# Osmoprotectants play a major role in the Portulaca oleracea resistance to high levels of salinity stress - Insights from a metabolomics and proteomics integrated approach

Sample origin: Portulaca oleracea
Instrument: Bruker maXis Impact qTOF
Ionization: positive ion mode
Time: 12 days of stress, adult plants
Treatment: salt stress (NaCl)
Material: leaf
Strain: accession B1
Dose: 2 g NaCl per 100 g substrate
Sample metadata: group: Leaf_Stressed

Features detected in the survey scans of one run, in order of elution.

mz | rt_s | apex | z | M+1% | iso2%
427.387 | 5 | 2.2e3 | - | - | -
417.408 | 5 | 2.1e3 | - | - | -
557.529 | 5 | 2.0e3 | - | - | -
531.477 | 5 | 2.0e3 | - | - | -
473.436 | 5 | 1.9e3 | - | - | -
571.543 | 5 | 1.8e3 | - | - | -
967.065 | 5 | 1.8e3 | - | - | -
352.364 | 5 | 1.6e3 | - | - | -
369.346 | 5 | 1.6e3 | - | - | -
312.215 | 5 | 1.6e3 | - | - | -
328.208 | 5 | 1.4e3 | - | - | -
529.496 | 5 | 1.4e3 | - | - | -
543.514 | 5 | 1.4e3 | - | - | -
948.024 | 5 | 1.4e3 | - | - | -
445.438 | 5 | 1.3e3 | - | - | -
748.038 | 5 | 1.1e3 | - | - | -
641.622 | 5 | 9.4e2 | - | - | -
1311.919 | 5 | 8.9e2 | - | - | -
435.360 | 5 | 2.2e3 | - | - | -
960.768 | 5 | 2.1e3 | - | - | -
354.336 | 5 | 2.1e3 | - | - | -
384.383 | 5 | 2.1e3 | - | - | -
916.742 | 5 | 2.1e3 | 1 | 59 | -
388.254 | 5 | 1.8e3 | - | - | -
407.336 | 5 | 1.8e3 | - | - | -
536.612 | 5 | 1.7e3 | - | - | -
298.346 | 5 | 1.7e3 | - | - | -
914.729 | 5 | 1.6e3 | - | - | -
313.215 | 5 | 1.6e3 | - | - | -
782.563 | 5 | 1.6e3 | - | - | -
1002.779 | 5 | 1.5e3 | - | - | -
678.478 | 5 | 1.4e3 | - | - | -
630.405 | 5 | 1.4e3 | - | - | -
518.403 | 5 | 1.3e3 | - | - | -
438.379 | 5 | 1.2e3 | - | - | -
300.201 | 5 | 9.6e2 | - | - | -
546.400 | 6 | 2.1e3 | - | - | -
371.227 | 6 | 2.0e3 | - | - | -
377.328 | 6 | 2.0e3 | - | - | -
319.202 | 6 | 1.9e3 | - | - | -
1351.929 | 6 | 1.7e3 | - | - | -
1004.797 | 6 | 1.6e3 | - | - | -
326.305 | 6 | 1.6e3 | - | - | -
432.280 | 6 | 1.5e3 | - | - | -
397.295 | 6 | 1.3e3 | - | - | -
556.440 | 6 | 1.2e3 | - | - | -
1293.949 | 6 | 9.6e2 | - | - | -
382.368 | 6 | 9.6e2 | - | - | -
956.740 | 6 | 8.8e2 | - | - | -
526.432 | 6 | 8.2e2 | - | - | -
375.001 | 6 | 2.2e3 | - | - | -
325.251 | 6 | 1.7e3 | - | - | -
352.211 | 6 | 1.5e3 | - | - | -
318.168 | 6 | 1.4e3 | - | - | -
613.591 | 6 | 1.2e3 | - | - | -
683.967 | 6 | 1.1e3 | - | - | -
327.078 | 6 | 8.6e2 | - | - | -
390.378 | 7 | 2.1e3 | - | - | -
330.286 | 7 | 1.9e3 | - | - | -
796.736 | 7 | 1.7e3 | - | - | -
934.639 | 7 | 1.5e3 | - | - | -
628.375 | 7 | 1.3e3 | - | - | -
300.241 | 7 | 1.3e3 | - | - | -
388.365 | 7 | 1.3e3 | - | - | -
560.870 | 8 | 1.3e3 | - | - | -
829.033 | 8 | 1.2e3 | - | - | -
471.795 | 8 | 1.5e3 | - | - | -
809.578 | 11 | 8.6e2 | - | - | -
964.812 | 12 | 8.3e2 | - | - | -
305.282 | 13 | 1.4e3 | - | - | -
624.034 | 13 | 9.0e2 | - | - | -
943.990 | 14 | 8.1e2 | - | - | -
490.857 | 14 | 9.4e2 | - | - | -
306.142 | 16 | 1.3e3 | - | - | -
681.494 | 16 | 8.3e2 | - | - | -
300.896 | 16 | 8.0e2 | - | - | -
345.142 | 16 | 1.1e3 | - | - | -
473.829 | 16 | 9.0e2 | - | - | -
489.806 | 17 | 1.2e3 | - | - | -
378.900 | 17 | 1.1e3 | - | - | -
339.345 | 17 | 8.5e2 | - | - | -
780.555 | 17 | 9.2e2 | - | - | -
461.363 | 18 | 9.0e2 | - | - | -
526.433 | 18 | 8.1e2 | - | - | -
356.909 | 19 | 1.7e3 | - | - | -
896.642 | 19 | 8.6e2 | - | - | -
868.122 | 19 | 8.6e2 | - | - | -
371.101 | 19 | 8.4e2 | - | - | -
490.861 | 20 | 1.1e3 | - | - | -
297.243 | 21 | 8.8e2 | - | - | -
372.319 | 21 | 1.2e3 | - | - | -
362.866 | 21 | 8.6e2 | - | - | -
457.262 | 22 | 1.8e3 | - | - | -
308.194 | 22 | 8.4e2 | - | - | -
471.794 | 22 | 9.0e2 | - | - | -
719.852 | 22 | 8.2e2 | - | - | -
486.306 | 23 | 1.2e3 | - | - | -
751.536 | 24 | 8.5e2 | 2 | 87 | -
289.252 | 25 | 9.5e2 | - | - | -
758.885 | 25 | 9.4e2 | - | - | -
470.332 | 26 | 1.2e3 | - | - | -
867.619 | 26 | 1.0e3 | - | - | -
371.227 | 27 | 1.1e3 | - | - | -
440.869 | 27 | 9.0e2 | - | - | -
739.873 | 27 | 8.5e2 | - | - | -
362.926 | 28 | 1.9e3 | - | - | -
305.281 | 28 | 9.6e2 | - | - | -
495.833 | 29 | 1.1e3 | - | - | -
297.241 | 29 | 8.0e2 | - | - | -
353.266 | 29 | 1.2e3 | - | - | -
441.298 | 30 | 1.8e3 | - | - | -
321.316 | 30 | 9.2e2 | - | - | -
295.921 | 30 | 9.5e2 | - | - | -
373.933 | 31 | 1.1e3 | - | - | -
378.899 | 31 | 9.7e2 | - | - | -
681.497 | 31 | 9.0e2 | - | - | -
377.328 | 31 | 8.8e2 | - | - | -
868.120 | 32 | 8.4e2 | - | - | -
372.883 | 32 | 9.6e2 | - | - | -
604.835 | 33 | 1.1e3 | - | - | -
739.537 | 33 | 8.4e2 | - | - | -
432.281 | 33 | 8.3e2 | - | - | -
809.578 | 34 | 9.3e2 | - | - | -
526.431 | 35 | 9.6e2 | - | - | -
360.322 | 35 | 9.0e2 | - | - | -
299.873 | 35 | 9.8e2 | - | - | -
751.536 | 35 | 9.4e2 | - | - | -
780.557 | 36 | 8.9e2 | - | - | -
661.812 | 36 | 8.1e2 | - | - | -
284.957 | 38 | 1.8e3 | - | - | -
471.796 | 38 | 9.9e2 | - | - | -
509.849 | 38 | 1.1e3 | - | - | -
397.272 | 39 | 8.9e2 | - | - | -
954.685 | 40 | 8.0e2 | - | - | -
468.389 | 41 | 8.8e2 | - | - | -
720.187 | 41 | 8.5e2 | - | - | -
339.346 | 42 | 1.0e3 | - | - | -
839.100 | 42 | 8.8e2 | - | - | -
287.236 | 42 | 8.7e2 | - | - | -
431.240 | 42 | 1.0e3 | - | - | -
430.912 | 43 | 1.3e3 | - | - | -
359.316 | 43 | 8.3e2 | - | - | -
345.140 | 43 | 9.5e2 | - | - | -
306.894 | 43 | 8.0e2 | - | - | -
300.895 | 44 | 1.0e3 | - | - | -
339.344 | 44 | 9.2e2 | - | - | -
489.808 | 45 | 9.0e2 | - | - | -
620.809 | 45 | 8.5e2 | - | - | -
297.878 | 46 | 1.7e3 | - | - | -
662.149 | 46 | 9.4e2 | - | - | -
896.641 | 46 | 9.4e2 | - | - | -
331.923 | 46 | 1.1e3 | - | - | -
345.143 | 46 | 1.1e3 | - | - | -
751.535 | 46 | 8.0e2 | - | - | -
1070.764 | 47 | 8.7e2 | - | - | -
308.194 | 47 | 8.0e2 | - | - | -
295.920 | 49 | 9.9e2 | - | - | -
752.036 | 49 | 9.7e2 | - | - | -
725.562 | 49 | 9.3e2 | - | - | -
373.932 | 49 | 8.3e2 | - | - | -
780.554 | 50 | 8.5e2 | - | - | -
424.896 | 51 | 1.4e3 | - | - | -
372.885 | 51 | 8.5e2 | - | - | -
491.838 | 51 | 1.9e3 | - | - | -
304.895 | 51 | 1.7e3 | - | - | -
471.795 | 51 | 1.4e3 | - | - | -
486.304 | 52 | 1.0e3 | - | - | -
864.232 | 53 | 9.4e2 | - | - | -
1003.316 | 54 | 1.4e3 | - | - | -
1006.820 | 54 | 1.2e3 | 2 | 89 | -
842.250 | 54 | 1.1e3 | - | - | -
1003.066 | 54 | 1.1e3 | - | - | -
473.828 | 55 | 1.4e3 | - | - | -
509.849 | 55 | 1.3e3 | - | - | -
370.957 | 55 | 1.1e3 | - | - | -
780.556 | 55 | 9.5e2 | - | - | -
477.823 | 55 | 1.9e3 | - | - | -
495.834 | 55 | 1.9e3 | - | - | -
372.100 | 55 | 9.2e2 | - | - | -
769.268 | 55 | 9.0e2 | - | - | -
659.226 | 55 | 8.8e2 | - | - | -
736.376 | 55 | 8.4e2 | - | - | -
643.233 | 56 | 1.8e3 | - | - | -
641.217 | 56 | 1.3e3 | - | - | -
1003.566 | 56 | 1.1e3 | - | - | -
1006.570 | 56 | 1.0e3 | 2 | 158 | -
693.278 | 56 | 2.0e3 | - | - | -
487.214 | 56 | 1.7e3 | - | - | -
625.225 | 56 | 1.5e3 | 1 | 45 | -
706.363 | 56 | 1.5e3 | - | - | -
724.375 | 56 | 1.4e3 | - | - | -
715.347 | 56 | 1.2e3 | - | - | -
548.188 | 56 | 1.2e3 | - | - | -
343.106 | 56 | 1.1e3 | - | - | -
758.277 | 56 | 1.0e3 | - | - | -
859.381 | 56 | 1.0e3 | - | - | -
453.136 | 56 | 9.2e2 | - | - | -
311.109 | 57 | 1.8e3 | - | - | -
709.283 | 57 | 1.8e3 | - | - | -
317.120 | 57 | 1.7e3 | - | - | -
350.117 | 57 | 1.6e3 | - | - | -
708.379 | 57 | 1.6e3 | 1 | 63 | -
727.295 | 57 | 1.3e3 | 1 | 51 | -
843.393 | 57 | 1.2e3 | - | - | -
496.423 | 57 | 1.2e3 | - | - | -
841.387 | 57 | 1.1e3 | - | - | -
361.087 | 57 | 1.1e3 | - | - | -
315.155 | 57 | 9.6e2 | - | - | -
561.173 | 57 | 9.4e2 | - | - | -
492.839 | 57 | 8.7e2 | - | - | -
307.100 | 57 | 8.1e2 | - | - | -
730.325 | 57 | 8.1e2 | - | - | -
741.309 | 57 | 2.2e3 | - | - | -
692.384 | 57 | 2.2e3 | 1 | 54 | -
759.320 | 57 | 2.1e3 | - | - | -
479.131 | 57 | 2.0e3 | - | - | -
341.063 | 57 | 1.8e3 | - | - | -
744.339 | 57 | 1.5e3 | - | - | -
517.225 | 57 | 1.5e3 | - | - | -
445.145 | 57 | 1.3e3 | - | - | -
485.199 | 57 | 1.3e3 | - | - | -
442.126 | 57 | 1.2e3 | - | - | -
447.160 | 57 | 1.2e3 | - | - | -
647.229 | 57 | 1.1e3 | - | - | -
285.168 | 57 | 9.2e2 | - | - | -
810.080 | 57 | 8.9e2 | - | - | -
699.301 | 57 | 8.6e2 | - | - | -
439.155 | 57 | 8.6e2 | - | - | -
690.369 | 58 | 1.9e3 | 1 | 52 | -
720.380 | 58 | 1.9e3 | 1 | 65 | -
448.219 | 58 | 1.7e3 | - | - | -
533.199 | 58 | 1.5e3 | - | - | -
1152.319 | 58 | 1.5e3 | 1 | 49 | -
406.207 | 58 | 1.5e3 | - | - | -
319.079 | 58 | 1.4e3 | - | - | -
461.123 | 58 | 1.4e3 | - | - | -
430.172 | 58 | 1.4e3 | - | - | -
1152.988 | 58 | 1.3e3 | - | - | -
740.401 | 58 | 1.2e3 | - | - | -
577.227 | 58 | 1.1e3 | - | - | -
519.178 | 58 | 1.0e3 | - | - | -
827.395 | 58 | 1.0e3 | - | - | -
503.190 | 58 | 9.9e2 | - | - | -
341.118 | 58 | 9.5e2 | - | - | -
431.239 | 58 | 9.3e2 | - | - | -
836.427 | 58 | 9.2e2 | - | - | -
335.124 | 58 | 8.9e2 | - | - | -
542.212 | 58 | 8.8e2 | - | - | -
434.202 | 58 | 8.7e2 | - | - | -
369.097 | 58 | 8.6e2 | - | - | -
371.074 | 58 | 2.1e3 | - | - | -
423.112 | 58 | 1.7e3 | - | - | -
435.074 | 58 | 1.5e3 | - | - | -
305.018 | 58 | 1.4e3 | - | - | -
423.163 | 58 | 1.3e3 | - | - | -
374.143 | 58 | 1.2e3 | - | - | -
999.316 | 58 | 1.2e3 | - | - | -
417.151 | 58 | 1.2e3 | - | - | -
469.150 | 58 | 1.1e3 | - | - | -
409.095 | 58 | 9.6e2 | - | - | -
1157.974 | 58 | 9.6e2 | - | - | -
822.445 | 58 | 9.6e2 | - | - | -
306.884 | 58 | 8.3e2 | - | - | -
373.183 | 59 | 2.0e3 | - | - | -
387.141 | 59 | 1.9e3 | - | - | -
859.747 | 59 | 1.8e3 | - | - | -
457.148 | 59 | 1.8e3 | - | - | -
385.135 | 59 | 1.8e3 | - | - | -
303.084 | 59 | 1.7e3 | - | - | -
538.217 | 59 | 1.6e3 | - | - | -
662.373 | 59 | 1.6e3 | - | - | -
455.190 | 59 | 1.6e3 | - | - | -
526.219 | 59 | 1.5e3 | - | - | -
326.159 | 59 | 1.5e3 | - | - | -
667.328 | 59 | 1.5e3 | - | - | -
864.741 | 59 | 1.5e3 | - | - | -
418.207 | 59 | 1.4e3 | - | - | -
683.305 | 59 | 1.4e3 | - | - | -
594.254 | 59 | 1.3e3 | - | - | -
1152.652 | 59 | 1.3e3 | - | - | -
362.100 | 59 | 1.3e3 | - | - | -
439.230 | 59 | 1.2e3 | - | - | -
432.280 | 59 | 1.1e3 | - | - | -
504.280 | 59 | 1.1e3 | - | - | -
486.306 | 59 | 1.0e3 | - | - | -
864.490 | 59 | 1.0e3 | - | - | -
383.120 | 59 | 9.2e2 | - | - | -
436.279 | 59 | 9.1e2 | - | - | -
377.133 | 59 | 9.0e2 | - | - | -
417.109 | 59 | 8.9e2 | - | - | -
449.177 | 59 | 8.9e2 | - | - | -
413.113 | 59 | 2.1e3 | - | - | -
394.163 | 59 | 2.1e3 | - | - | -
510.267 | 59 | 2.0e3 | - | - | -
338.196 | 59 | 2.0e3 | - | - | -
383.170 | 59 | 1.9e3 | - | - | -
287.110 | 59 | 1.8e3 | - | - | -
858.744 | 59 | 1.8e3 | - | - | -
387.200 | 59 | 1.6e3 | - | - | -
401.178 | 59 | 1.5e3 | - | - | -
361.140 | 59 | 1.5e3 | - | - | -
331.128 | 59 | 1.4e3 | - | - | -
391.150 | 59 | 1.1e3 | - | - | -
359.168 | 59 | 1.0e3 | - | - | -
473.227 | 59 | 1.0e3 | - | - | -
524.202 | 59 | 9.6e2 | - | - | -
1002.814 | 59 | 9.4e2 | - | - | -
407.145 | 59 | 8.5e2 | - | - | -
401.110 | 60 | 1.8e3 | - | - | -
308.222 | 60 | 1.8e3 | - | - | -
343.128 | 60 | 1.8e3 | - | - | -
363.155 | 60 | 1.2e3 | - | - | -
467.874 | 60 | 9.3e2 | - | - | -
476.307 | 60 | 9.2e2 | - | - | -
326.120 | 60 | 9.2e2 | - | - | -
441.157 | 60 | 2.1e3 | - | - | -
393.187 | 60 | 1.8e3 | - | - | -
441.245 | 60 | 1.6e3 | - | - | -
309.074 | 60 | 1.1e3 | - | - | -
323.091 | 60 | 1.0e3 | - | - | -
285.130 | 60 | 8.6e2 | - | - | -
322.915 | 61 | 1.5e3 | - | - | -
790.457 | 61 | 1.4e3 | - | - | -
531.349 | 61 | 1.2e3 | - | - | -
795.407 | 61 | 1.1e3 | - | - | -
331.174 | 61 | 1.1e3 | - | - | -
793.390 | 61 | 1.0e3 | - | - | -
809.426 | 61 | 1.0e3 | - | - | -
779.417 | 61 | 1.0e3 | - | - | -
1139.660 | 61 | 9.4e2 | 3 | 133 | -
342.227 | 61 | 1.9e3 | - | - | -
384.176 | 61 | 1.1e3 | - | - | -
807.416 | 61 | 9.9e2 | - | - | -
778.404 | 61 | 8.1e2 | - | - | -
804.472 | 62 | 1.6e3 | 1 | 43 | -
806.484 | 62 | 9.5e2 | - | - | -
489.805 | 62 | 9.5e2 | - | - | -
802.459 | 62 | 8.8e2 | 1 | 73 | -
343.229 | 62 | 8.7e2 | - | - | -
355.129 | 62 | 8.6e2 | - | - | -
776.475 | 62 | 8.4e2 | - | - | -
772.446 | 62 | 1.5e3 | - | - | -
777.401 | 63 | 1.3e3 | - | - | -
377.326 | 63 | 8.9e2 | - | - | -
297.242 | 63 | 8.0e2 | - | - | -
774.462 | 63 | 1.4e3 | - | - | -
781.432 | 63 | 9.5e2 | - | - | -
786.463 | 63 | 8.5e2 | - | - | -
486.306 | 63 | 8.3e2 | - | - | -
752.039 | 64 | 1.0e3 | - | - | -
309.203 | 64 | 9.4e2 | - | - | -
320.899 | 64 | 1.2e3 | - | - | -
311.184 | 64 | 1.1e3 | - | - | -
634.418 | 64 | 9.6e2 | - | - | -
763.424 | 64 | 9.4e2 | - | - | -
371.103 | 65 | 8.2e2 | - | - | -
304.898 | 65 | 8.7e2 | - | - | -
751.537 | 66 | 8.2e2 | - | - | -
295.190 | 66 | 8.1e2 | - | - | -
409.274 | 66 | 1.3e3 | - | - | -
306.893 | 66 | 8.3e2 | - | - | -
470.332 | 67 | 1.1e3 | - | - | -
333.204 | 67 | 1.1e3 | - | - | -
316.284 | 67 | 2.0e3 | - | - | -
357.148 | 67 | 1.5e3 | - | - | -
1084.894 | 68 | 1.3e3 | - | - | -
335.165 | 68 | 1.2e3 | - | - | -
809.578 | 68 | 9.9e2 | - | - | -
1082.571 | 68 | 1.9e3 | - | - | -
925.473 | 68 | 1.9e3 | 1 | 48 | -
699.355 | 68 | 1.4e3 | - | - | -
1084.235 | 68 | 1.1e3 | 3 | 105 | -
317.209 | 68 | 9.3e2 | - | - | -
324.151 | 68 | 8.8e2 | - | - | -
808.427 | 69 | 1.4e3 | 2 | 58 | -
453.300 | 69 | 1.2e3 | - | - | -
808.176 | 69 | 1.1e3 | 2 | 123 | -
1085.229 | 69 | 9.1e2 | - | - | -
926.164 | 69 | 8.5e2 | - | - | -
1085.561 | 69 | 8.1e2 | - | - | -
907.465 | 69 | 2.2e3 | 1 | 72 | -
957.284 | 69 | 1.9e3 | 2 | 106 | -
371.162 | 69 | 1.6e3 | - | - | -
761.406 | 69 | 1.2e3 | - | - | -
958.035 | 69 | 1.1e3 | - | - | -
475.281 | 69 | 1.1e3 | - | - | -
490.860 | 69 | 8.7e2 | - | - | -
1078.903 | 69 | 8.1e2 | - | - | -
902.510 | 70 | 1.9e3 | 1 | 80 | -
1281.718 | 70 | 1.4e3 | 1 | 60 | -
340.282 | 70 | 1.1e3 | - | - | -
349.182 | 70 | 9.4e2 | - | - | -
323.222 | 70 | 9.3e2 | - | - | -
1276.711 | 70 | 1.9e3 | - | - | -
471.796 | 70 | 1.5e3 | - | - | -
694.401 | 70 | 1.2e3 | - | - | -
363.310 | 70 | 1.2e3 | - | - | -
308.194 | 70 | 1.1e3 | - | - | -
461.363 | 70 | 1.0e3 | - | - | -
489.806 | 70 | 9.1e2 | - | - | -
